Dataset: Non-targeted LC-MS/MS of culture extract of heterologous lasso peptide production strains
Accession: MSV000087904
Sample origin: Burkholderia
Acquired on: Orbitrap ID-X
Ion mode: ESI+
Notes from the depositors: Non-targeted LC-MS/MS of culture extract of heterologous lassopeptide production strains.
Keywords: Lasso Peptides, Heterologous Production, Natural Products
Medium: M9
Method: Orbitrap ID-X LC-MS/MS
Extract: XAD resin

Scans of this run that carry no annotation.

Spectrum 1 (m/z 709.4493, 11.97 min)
87.046  0.04, 89.061  0.09, 115.078  0.05, 117.093  0.04, 133.089  0.06, 141.055  0.23, 283.120  0.09, 283.159  1.00, 425.192  0.05, 425.262  0.76, 496.282  0.05, 552.345  0.04, 567.365  0.37, 664.474  0.03

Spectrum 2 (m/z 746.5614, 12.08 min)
87.045  0.13, 89.061  1.00, 101.061  0.03, 103.077  0.05, 117.093  0.04, 131.072  0.03, 133.088  0.62, 175.099  0.03, 177.115  0.14, 221.142  0.04, 265.169  0.02, 309.197  0.02, 547.343  0.23, 605.553  0.03

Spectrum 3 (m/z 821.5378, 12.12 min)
89.060  0.02, 111.042  0.04, 133.086  0.02, 165.089  0.13, 253.141  0.40, 395.240  1.00, 537.338  0.76, 679.436  0.53, 821.535  0.10

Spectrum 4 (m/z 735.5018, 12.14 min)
165.092  0.16, 167.108  0.26, 309.148  0.02, 309.168  0.04, 309.212  0.53, 451.162  0.01, 451.205  0.03, 451.236  0.06, 451.315  1.00, 593.250  0.02, 593.300  0.03, 593.419  0.64

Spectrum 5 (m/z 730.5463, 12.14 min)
89.061  0.03, 97.103  0.27, 99.118  0.03, 115.113  0.53, 125.098  1.00, 127.114  0.09, 143.109  0.51, 229.220  0.03, 267.200  0.06, 269.216  0.06, 285.212  0.02, 409.304  0.05, 411.319  0.11, 427.314  0.02

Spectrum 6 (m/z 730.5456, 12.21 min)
89.061  0.03, 97.103  0.27, 99.118  0.04, 115.114  0.52, 125.098  1.00, 127.114  0.09, 143.109  0.48, 197.084  0.02, 229.221  0.03, 267.201  0.06, 269.217  0.05, 285.212  0.02, 409.304  0.05, 411.319  0.11

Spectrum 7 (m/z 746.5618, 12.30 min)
87.045  0.14, 89.061  1.00, 95.087  0.03, 109.103  0.03, 117.093  0.03, 131.072  0.04, 133.088  0.64, 175.100  0.03, 177.115  0.16, 197.084  0.13, 198.088  0.06, 221.142  0.04, 547.343  0.21, 605.553  0.03

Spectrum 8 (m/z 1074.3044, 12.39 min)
149.045  0.26, 223.064  0.16, 281.052  0.22, 285.011  0.53, 286.011  0.19, 299.063  0.48, 355.071  1.00, 356.072  0.53, 357.069  0.49, 359.029  0.64, 360.027  0.16, 371.102  0.25, 429.090  0.27, 430.093  0.16

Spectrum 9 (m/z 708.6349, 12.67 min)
85.102  0.05, 87.045  0.14, 89.061  1.00, 117.093  0.21, 133.088  0.50, 177.115  0.15, 239.154  0.05, 327.208  0.16, 383.149  0.08, 439.212  0.24, 495.275  0.57, 551.339  0.39, 607.403  0.28, 663.466  0.19

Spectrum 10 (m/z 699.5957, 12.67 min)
81.071  0.04, 83.087  0.09, 85.102  0.09, 89.007  0.05, 89.061  0.18, 97.103  0.12, 99.082  0.04, 103.041  0.08, 105.002  1.00, 111.118  0.06, 117.092  0.03, 133.088  0.07, 177.115  0.04, 429.313  0.13

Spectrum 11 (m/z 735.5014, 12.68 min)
87.045  0.07, 89.061  0.20, 101.062  0.05, 117.092  0.05, 133.089  0.15, 165.091  0.07, 167.108  0.11, 263.171  0.08, 263.205  0.97, 307.153  0.08, 307.196  1.00, 309.211  0.16, 451.316  0.11, 593.418  0.56

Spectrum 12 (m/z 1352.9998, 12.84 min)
157.122  1.00, 175.133  0.10, 215.165  0.11, 233.176  0.10, 266.847  0.03, 331.722  0.03, 437.652  0.04, 560.638  0.04, 1352.998  0.26

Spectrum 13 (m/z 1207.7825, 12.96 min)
187.070  0.69, 189.086  0.46, 331.186  0.19, 351.152  0.17, 353.167  0.79, 355.183  0.31, 473.288  0.03, 495.267  0.26, 497.283  0.52, 637.364  0.04, 639.381  0.84, 781.480  0.83, 923.578  1.00, 1065.675  0.17

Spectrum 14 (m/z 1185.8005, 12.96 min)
167.105  0.01, 187.070  0.40, 189.086  0.86, 309.203  0.02, 331.185  1.00, 451.303  0.08, 473.284  0.64, 574.610  0.01, 593.399  0.08, 615.382  0.11, 681.548  0.01, 901.587  0.01, 1043.704  0.02, 1096.821  0.01

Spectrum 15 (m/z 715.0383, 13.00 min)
87.045  0.17, 89.061  0.13, 97.066  0.26, 99.082  0.59, 101.098  0.16, 115.077  0.87, 117.093  0.54, 133.088  0.10, 157.125  1.00, 158.129  0.10, 175.136  0.28, 215.168  0.12, 233.179  0.38, 291.222  0.09

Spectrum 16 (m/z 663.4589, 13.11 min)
327.078  0.05, 383.141  0.19, 439.203  0.51, 495.265  1.00, 551.328  0.47, 607.391  0.27, 663.463  0.49

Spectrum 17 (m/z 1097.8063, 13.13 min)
113.133  0.01, 116.996  0.03, 121.973  0.03, 140.012  0.01, 211.111  0.02, 323.238  0.01, 383.146  0.04, 435.365  0.03, 439.209  0.13, 495.271  0.32, 551.335  0.20, 607.398  0.20, 663.461  0.14, 1097.800  1.00

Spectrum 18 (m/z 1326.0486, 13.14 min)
120.966  0.06, 233.091  0.18, 345.216  0.24, 439.205  0.02, 457.341  1.00, 475.353  0.01, 495.266  0.06, 551.327  0.04, 607.390  0.03, 663.454  0.03

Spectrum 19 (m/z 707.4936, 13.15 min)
89.061  0.08, 117.093  0.09, 157.125  0.09, 384.152  0.09, 439.212  0.27, 440.215  0.36, 495.275  0.54, 496.278  1.00, 551.339  0.23, 552.342  0.66, 566.524  0.14, 607.402  0.11, 608.406  0.58, 664.469  0.43

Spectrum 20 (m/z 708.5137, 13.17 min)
327.085  0.02, 383.149  0.09, 439.137  0.01, 439.213  0.35, 495.150  0.03, 495.189  0.04, 495.276  1.00, 551.188  0.02, 551.235  0.02, 551.340  0.59, 607.286  0.02, 607.404  0.48, 663.467  0.39, 708.513  0.03

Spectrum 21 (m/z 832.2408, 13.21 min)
149.045  0.22, 167.055  0.08, 221.084  0.29, 225.043  0.13, 239.095  0.22, 281.051  0.22, 285.010  0.23, 299.062  0.47, 341.018  0.07, 344.976  0.11, 355.070  1.00, 359.028  0.20, 415.037  0.14, 429.088  0.11

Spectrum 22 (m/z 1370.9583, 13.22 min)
225.044  0.05, 285.011  0.12, 299.061  0.09, 355.071  0.20, 356.072  0.05, 359.029  0.11, 383.148  0.05, 429.089  0.05, 439.205  0.21, 495.267  0.95, 551.330  0.72, 607.394  0.71, 663.455  1.00, 708.512  0.21

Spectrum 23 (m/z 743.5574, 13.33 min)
87.045  0.23, 89.061  0.16, 97.066  0.24, 99.082  0.57, 101.098  0.15, 115.077  0.88, 117.093  0.59, 133.087  0.09, 157.125  1.00, 175.136  0.35, 215.167  0.09, 233.180  0.37, 291.221  0.11, 349.261  0.12

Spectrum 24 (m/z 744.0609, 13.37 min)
83.087  0.09, 87.045  0.09, 95.087  0.15, 97.066  0.14, 99.082  0.26, 101.098  0.08, 109.103  0.09, 115.077  0.42, 117.093  0.30, 135.119  0.08, 157.125  0.55, 175.136  0.16, 233.179  0.18, 603.546  1.00

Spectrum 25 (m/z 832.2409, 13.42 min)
149.045  0.23, 167.055  0.08, 221.084  0.30, 225.043  0.12, 239.095  0.22, 281.052  0.23, 285.010  0.21, 299.062  0.47, 341.018  0.07, 344.976  0.11, 355.070  1.00, 359.028  0.20, 415.037  0.14, 429.089  0.11

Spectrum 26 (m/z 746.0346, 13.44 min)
87.045  0.17, 89.061  1.00, 95.087  0.10, 97.066  0.11, 99.082  0.23, 115.077  0.33, 133.088  0.70, 157.125  0.46, 177.115  0.14, 353.235  0.09, 371.247  0.14, 429.291  0.17, 547.343  0.27, 604.550  0.50

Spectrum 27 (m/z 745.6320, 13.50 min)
83.087  0.13, 95.087  0.24, 97.066  0.19, 99.082  0.48, 101.097  0.12, 109.103  0.12, 115.077  0.60, 117.093  0.18, 157.125  0.89, 215.168  0.12, 371.247  0.24, 429.291  0.30, 487.333  0.15, 604.549  1.00

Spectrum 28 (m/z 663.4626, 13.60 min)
87.044  0.03, 89.059  0.04, 99.080  0.01, 115.075  0.02, 117.091  0.02, 133.085  0.02, 175.132  0.01, 327.078  0.03, 383.141  0.13, 439.204  0.36, 495.266  0.70, 551.328  0.32, 607.391  0.21, 663.464  1.00

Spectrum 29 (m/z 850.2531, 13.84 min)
223.064  0.21, 281.051  0.22, 285.010  0.42, 286.010  0.20, 299.062  0.42, 300.063  0.21, 355.070  1.00, 356.070  0.73, 359.028  0.41, 360.028  0.25, 371.101  0.27, 372.101  0.21, 429.089  0.18, 430.090  0.22

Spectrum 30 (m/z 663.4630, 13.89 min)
87.044  0.01, 89.059  0.03, 115.075  0.01, 133.085  0.02, 171.958  0.01, 327.078  0.02, 329.034  0.01, 383.141  0.10, 439.203  0.28, 481.257  0.01, 495.266  0.52, 551.328  0.23, 607.391  0.14, 663.465  1.00

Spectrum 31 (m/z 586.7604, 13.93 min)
81.031  0.19, 87.044  0.69, 89.060  1.00, 97.065  0.16, 99.081  0.25, 115.076  0.42, 117.092  0.71, 133.087  0.62, 157.123  0.16, 175.134  0.33, 233.177  0.30, 389.256  0.45, 447.298  0.44, 505.339  0.27

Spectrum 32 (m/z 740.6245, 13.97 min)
87.045  0.17, 89.061  1.00, 95.087  0.24, 101.061  0.13, 109.103  0.13, 133.088  0.77, 151.150  0.15, 177.115  0.13, 221.142  0.14, 239.153  0.25, 351.280  0.13, 467.418  0.17, 481.434  0.15, 611.485  0.14
